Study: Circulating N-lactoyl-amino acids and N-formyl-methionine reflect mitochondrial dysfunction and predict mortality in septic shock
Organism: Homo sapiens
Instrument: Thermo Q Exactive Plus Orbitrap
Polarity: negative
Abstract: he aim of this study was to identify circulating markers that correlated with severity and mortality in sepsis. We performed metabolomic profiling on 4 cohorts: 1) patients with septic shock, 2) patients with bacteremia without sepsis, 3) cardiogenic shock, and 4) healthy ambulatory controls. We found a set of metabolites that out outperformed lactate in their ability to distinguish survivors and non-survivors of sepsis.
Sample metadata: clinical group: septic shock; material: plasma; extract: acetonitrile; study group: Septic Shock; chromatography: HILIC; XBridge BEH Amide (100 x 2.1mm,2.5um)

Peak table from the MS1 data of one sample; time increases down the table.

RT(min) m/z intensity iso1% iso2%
1.46 221.155 8.2e5 - -
1.46 295.228 8.0e5 20 -
1.46 269.212 6.5e5 20 -
1.46 253.065 4.5e5 27 -
1.46 211.171 3.9e5 - -
1.46 415.217 3.2e5 - -
1.46 383.154 2.7e5 - -
1.46 304.149 2.6e5 - -
1.46 246.992 2.4e5 - -
1.46 188.986 2.3e5 - -
1.46 245.067 2.3e5 - -
1.46 291.125 2.2e5 - -
1.46 473.180 1.9e5 - -
1.46 274.039 1.9e5 - -
1.46 575.469 1.7e5 - -
1.46 595.495 1.7e5 43 -
1.46 113.025 1.6e5 - -
1.46 218.997 1.6e5 - -
1.46 136.040 1.2e5 - -
1.46 118.030 1.1e5 - -
1.46 473.364 1.1e5 - -
1.46 471.349 1.1e5 - -
1.46 220.887 8.4e4 - -
1.46 130.066 7.6e4 - -
1.46 317.212 5.9e4 - -
1.47 136.971 6.6e5 - -
1.47 293.213 5.4e5 19 -
1.47 225.070 5.0e5 26 -
1.47 185.155 4.3e5 - -
1.47 232.059 3.8e5 - -
1.47 225.060 3.6e5 - -
1.47 267.197 3.3e5 - -
1.47 312.823 2.9e5 - -
1.47 242.013 2.8e5 - -
1.47 419.208 2.7e5 - -
1.47 593.479 2.7e5 50 -
1.47 146.061 2.2e5 - -
1.47 178.087 2.0e5 - -
1.47 223.134 1.8e5 - -
1.47 155.062 1.5e5 - -
1.47 283.155 1.5e5 - -
1.47 890.592 1.3e5 - -
1.47 591.464 1.1e5 - -
1.49 137.077 8.0e5 11 -
1.49 188.002 5.5e5 - -
1.49 852.614 4.2e5 63 -
1.49 142.051 3.6e5 - -
1.49 892.607 3.3e5 59 -
1.49 137.042 2.9e5 - -
1.49 219.028 2.5e5 - -
1.49 329.176 2.5e5 - -
1.49 851.594 1.6e5 - -
1.49 309.171 1.6e5 - -
1.49 291.197 1.3e5 - -
1.49 519.406 6.7e4 - -
1.49 213.079 6.5e4 - -
1.51 475.195 5.8e5 34 -
1.51 838.560 5.7e5 55 -
1.51 407.169 5.2e5 - -
1.51 331.192 4.3e5 - -
1.51 573.241 3.9e5 - -
1.51 493.016 2.8e5 - -
1.51 181.135 2.5e5 - -
1.51 245.093 2.4e5 - -
1.51 404.208 2.3e5 - -
1.51 149.133 1.9e5 - -
1.51 826.596 1.8e5 - -
1.51 93.400 1.6e5 - -
1.51 136.017 1.5e5 - -
1.51 155.083 1.3e5 - -
1.51 361.202 8.9e4 - -
1.51 223.109 7.6e4 - -
1.51 282.208 6.3e4 - -
1.53 239.166 7.4e5 25 -
1.53 499.234 7.1e5 31 -
1.53 87.045 4.8e5 - -
1.53 823.561 4.7e5 52 -
1.53 162.020 4.5e5 - -
1.53 191.108 3.7e5 - -
1.53 236.106 3.4e5 - -
1.53 748.529 2.8e5 29 -
1.53 180.067 2.2e5 - -
1.53 825.578 2.0e5 - -
1.53 790.536 2.0e5 35 -
1.53 138.022 1.9e5 - -
1.53 445.333 1.8e5 - -
1.53 173.072 1.7e5 - -
1.53 261.150 1.6e5 - -
1.53 746.514 1.5e5 - -
1.53 219.114 1.4e5 - -
1.53 847.561 1.3e5 - -
1.53 152.986 1.1e5 - -
1.53 220.147 9.7e4 - -
1.53 826.560 8.8e4 - -
1.53 265.181 8.3e4 - -
1.53 93.512 7.5e4 - -
1.55 762.508 8.2e5 56 -
1.55 435.203 5.8e5 30 -
1.55 431.208 4.0e5 36 -
1.55 155.071 3.6e5 - -
1.55 147.118 3.4e5 - -
1.55 107.038 2.8e5 - -
1.55 402.834 2.1e5 - -
1.55 584.258 1.6e5 - -
1.55 722.514 1.5e5 - -
1.55 156.013 1.5e5 - -
1.55 750.543 1.2e5 - -
1.57 136.972 8.3e5 8 -
1.57 799.561 8.1e5 38 -
1.57 766.539 6.8e5 37 17
1.57 425.255 6.4e5 20 -
1.57 162.056 6.3e5 - -
1.57 738.508 4.5e5 54 -
1.57 180.103 4.1e5 - -
1.57 429.301 3.9e5 34 -
1.57 605.407 3.2e5 28 -
1.57 801.576 2.9e5 - -
1.57 284.223 2.6e5 - -
1.57 137.048 2.4e5 - -
1.57 135.056 2.4e5 - -
1.57 195.103 2.4e5 - -
1.57 814.561 2.3e5 - -
1.57 815.564 2.3e5 - -
1.57 93.032 2.2e5 - -
1.57 90.734 2.2e5 - -
1.57 790.562 1.9e5 - -
1.57 827.595 1.6e5 - -
1.57 141.067 1.4e5 - -
1.57 149.048 1.1e5 - -
1.59 232.119 5.8e5 - -
1.59 445.191 4.7e5 28 -
1.59 225.125 4.3e5 - -
1.59 155.108 3.9e5 - -
1.59 156.067 3.5e5 - -
1.59 714.509 2.9e5 50 -
1.59 280.612 2.4e5 - -
1.59 742.540 2.1e5 41 -
1.59 146.082 2.1e5 - -
1.59 137.008 2.0e5 - -
1.59 387.185 1.7e5 - -
1.59 716.524 1.4e5 - -
1.59 332.106 1.3e5 - -
1.59 79.957 1.2e5 - -
1.59 152.035 1.1e5 - -
1.59 792.577 8.8e4 - -
1.59 232.561 8.5e4 - -
1.59 223.098 7.1e4 - -
1.59 108.022 6.9e4 - -
1.59 90.958 6.7e4 - -
1.59 123.045 5.4e4 - -
1.61 185.118 9.0e5 11 -
1.61 253.145 7.0e5 - -
1.61 201.150 6.3e5 - -
1.61 224.971 5.5e5 - -
1.61 163.040 4.7e5 - -
1.61 121.102 4.4e5 - -
1.61 163.076 3.4e5 - -
1.61 243.197 3.4e5 - -
1.61 244.029 2.8e5 - -
1.61 431.317 2.3e5 - -
1.61 233.067 2.2e5 - -
1.61 254.073 2.1e5 - -
1.61 128.035 2.1e5 - -
1.61 120.046 1.8e5 - -
1.61 629.965 1.7e5 - -
1.61 199.098 1.5e5 - -
1.61 313.239 1.4e5 - -
1.61 247.073 1.4e5 - -
1.61 315.254 1.3e5 - -
1.61 92.051 1.1e5 - -
1.61 489.359 8.7e4 - -
1.61 267.091 7.5e4 - -
1.61 333.207 7.3e4 - -
1.61 265.075 6.9e4 - -
1.61 203.997 6.3e4 - -
1.61 313.120 6.0e4 - -
1.61 613.506 4.9e4 - -
1.63 205.135 9.0e5 14 -
1.63 498.290 6.8e5 30 -
1.63 574.886 6.4e5 - -
1.63 761.581 6.1e5 50 -
1.63 211.134 5.9e5 - -
1.63 759.566 5.3e5 56 -
1.63 173.118 4.6e5 - -
1.63 404.127 3.7e5 22 -
1.63 208.976 3.6e5 - -
1.63 209.118 3.6e5 20 -
1.63 221.082 3.4e5 - -
1.63 885.550 3.2e5 - -
1.63 183.103 3.1e5 - -
1.63 280.623 3.1e5 21 -
1.63 153.103 3.0e5 - -
1.63 277.145 3.0e5 - -
1.63 82.954 2.9e5 - -
1.63 231.099 2.8e5 - -
1.63 537.417 2.4e5 - -
1.63 411.203 2.2e5 - -
1.63 443.175 1.9e5 - -
1.63 319.140 1.9e5 - -
1.63 637.396 1.7e5 - -
1.63 127.051 1.6e5 - -
1.63 671.242 1.6e5 - -
1.63 787.597 1.6e5 37 -
1.63 344.106 1.5e5 - -
1.63 453.177 1.5e5 - -
1.63 199.134 1.3e5 - -
1.63 413.182 1.3e5 - -
1.63 362.116 1.2e5 - -
1.63 157.098 9.9e4 - -
1.63 84.951 8.2e4 - -
1.63 266.607 8.1e4 - -
1.63 188.952 7.4e4 - -
1.63 169.062 7.1e4 - -
1.63 747.566 7.0e4 - -
1.63 169.087 6.9e4 - -
1.65 138.056 6.0e5 - -
1.65 423.239 5.8e5 22 -
1.65 407.101 5.4e5 18 -
1.65 249.008 2.2e5 - -
1.65 222.114 1.6e5 - -
1.65 733.550 1.6e5 55 -
1.65 108.046 1.5e5 - -
1.65 424.198 1.5e5 43 -
1.65 149.024 1.3e5 - -
1.65 165.056 1.2e5 - -
1.65 744.567 1.1e5 - -
1.65 258.008 1.1e5 - -
1.65 122.025 9.4e4 - -
1.65 127.015 9.1e4 - -
1.65 181.087 9.0e4 - -
1.65 125.036 8.7e4 - -
1.65 395.101 8.5e4 - -
1.65 562.850 8.4e4 - -
1.65 406.224 8.2e4 - -
1.65 474.168 6.1e4 - -
1.65 123.057 4.2e4 - -
1.67 283.109 7.6e5 19 -
1.67 247.083 5.0e5 - -
1.67 211.059 2.3e5 - -
1.67 85.030 2.2e5 - -
1.67 263.129 2.2e5 - -
1.67 869.675 1.2e5 65 -
1.67 336.160 1.2e5 - -
1.67 266.086 1.1e5 - -
1.67 139.088 1.0e5 - -
1.67 157.051 1.0e5 - -
1.67 427.217 7.1e4 - -
1.67 166.051 5.7e4 - -
1.67 128.072 5.2e4 - -
1.67 143.046 4.8e4 - -
1.69 425.112 5.0e5 - -
1.69 177.041 4.9e5 10 -
1.69 582.378 4.3e5 31 -
1.69 113.036 2.4e5 - -
1.69 290.107 1.5e5 - -
1.69 455.029 1.0e5 - -
1.69 178.051 9.7e4 - -
1.69 395.007 9.6e4 - -
1.69 457.026 9.3e4 - -
1.69 197.082 9.1e4 - -
1.69 525.070 9.1e4 - -
1.69 389.270 8.0e4 - -
1.69 527.067 7.6e4 - -
1.69 353.103 7.3e4 - -
1.69 481.281 6.6e4 - -
1.69 202.088 6.0e4 - -
1.71 460.000 6.6e5 - -
1.71 580.363 3.4e5 31 -
1.71 602.347 1.7e5 - -
1.71 459.007 9.2e4 - -
1.71 492.179 5.7e4 - -
1.71 297.125 5.0e4 - -
1.71 653.391 4.8e4 - -
1.71 110.976 4.7e4 - -
1.73 449.255 5.8e5 24 -
1.73 537.331 3.1e5 22 -
1.73 578.347 2.8e5 31 -
1.73 480.310 2.5e5 - -
1.73 524.278 2.1e5 38 -
1.73 557.321 2.1e5 - -
1.73 512.250 1.7e5 - -
1.73 556.326 7.7e4 - -
1.73 339.087 7.4e4 - -
1.73 129.039 7.1e4 - -
1.73 371.171 6.8e4 - -
1.73 624.389 5.6e4 - -
1.75 328.162 6.5e5 33 -
1.75 110.958 4.8e5 - -
1.75 500.279 1.8e5 - -
1.75 478.294 1.5e5 - -
1.75 255.631 1.0e5 - -
1.75 162.940 8.2e4 - -
1.75 819.552 6.5e4 53 -
1.75 821.567 6.4e4 - -
1.75 247.003 5.5e4 - -
1.75 112.954 4.3e4 - -
1.75 398.124 4.2e4 - -
1.77 476.278 9.4e4 - -
1.77 161.914 8.7e4 - -
1.77 191.056 8.1e4 - -
1.79 426.115 9.8e4 - -
1.79 214.033 8.7e4 - -
1.81 263.023 4.0e5 10 -
1.81 452.279 1.4e5 - -
1.81 281.101 8.6e4 - -
1.81 109.030 4.4e4 - -
1.83 458.003 7.3e5 - -
1.83 361.072 3.2e5 17 -
1.83 461.997 2.2e5 - -
1.83 180.055 1.3e5 - -
1.83 166.015 1.0e5 - -
1.83 461.004 9.8e4 - -
1.83 152.012 5.0e4 - -
1.85 394.056 8.7e5 14 4
1.85 153.019 3.2e5 - -
1.85 498.290 2.5e5 - -
1.85 416.157 1.9e5 26 -
1.85 136.892 1.2e5 - -
1.85 397.004 8.2e4 - -
1.85 222.114 7.3e4 - -
1.85 152.072 6.0e4 - -
1.85 203.997 5.7e4 - -
1.85 225.114 4.6e4 - -
1.85 135.895 4.5e4 - -
1.85 240.036 4.4e4 - -
1.85 223.065 4.4e4 - -
1.85 200.093 4.2e4 - -
1.85 200.057 4.2e4 - -
1.87 134.895 4.1e5 - -
1.87 331.061 3.6e5 - -
1.87 117.030 3.2e5 - -
1.87 432.981 3.0e5 12 41
1.87 169.018 2.5e5 - -
1.87 430.984 2.4e5 12 -
1.87 274.080 2.1e5 - -
1.87 243.992 1.8e5 - -
1.87 423.096 1.8e5 22 -
1.87 171.103 1.5e5 - -
1.87 427.271 9.7e4 - -
1.87 197.118 6.5e4 - -
1.87 209.082 5.7e4 - -
1.87 446.088 5.4e4 - -
1.87 115.035 5.1e4 - -
1.87 140.035 4.3e4 - -
1.89 130.066 5.4e5 10 -
1.89 164.036 3.7e5 - -
1.89 213.045 2.8e5 - -
1.89 113.097 2.6e5 - -
1.89 212.038 2.0e5 - -
1.89 133.051 8.4e4 - -
1.89 223.985 7.9e4 - -
1.89 150.002 5.5e4 - -
1.89 184.019 5.4e4 - -
1.89 119.947 5.1e4 - -
1.89 101.981 4.5e4 - -
1.91 211.030 4.9e5 6 -
1.91 156.024 4.4e5 - -
1.91 268.998 3.8e5 - -
1.91 367.038 3.5e5 11 34
1.91 276.091 2.4e5 - -
1.91 108.020 2.4e5 - -
1.91 179.995 1.7e5 - -
1.91 199.019 1.5e5 - -
1.91 127.077 1.1e5 - -
1.91 174.056 8.5e4 - -
1.91 213.018 7.9e4 - -
1.91 325.059 7.1e4 - -
1.91 195.078 6.8e4 - -
1.91 132.868 6.5e4 - -
1.91 133.992 5.9e4 - -
1.91 149.987 5.0e4 - -
1.91 125.025 4.9e4 - -
1.91 78.986 4.2e4 - -
1.91 278.107 4.2e4 - -
1.93 168.981 8.2e5 - -
1.93 222.992 4.0e5 - -
1.93 160.041 1.2e5 - -
1.93 168.043 1.0e5 - -
1.93 96.960 9.9e4 - -
1.93 115.037 7.5e4 - -
1.93 209.014 7.1e4 - -
1.93 164.986 5.5e4 - -
1.93 332.065 4.7e4 - -
1.95 175.025 1.1e5 - -
1.95 76.970 8.1e4 - -
1.95 390.059 7.9e4 - -
1.95 396.077 5.7e4 - -
1.95 189.041 5.1e4 - -
1.97 116.929 2.4e5 - -
1.97 227.129 2.3e5 11 -
1.97 223.055 1.4e5 - -
1.97 197.043 1.1e5 - -
1.97 242.177 9.7e4 - -
1.97 283.076 9.5e4 - -
1.97 99.007 9.3e4 - -
1.97 271.094 7.7e4 - -
1.97 239.093 6.1e4 - -
1.97 137.030 6.0e4 - -
1.97 136.991 5.7e4 - -
1.97 186.077 5.1e4 - -
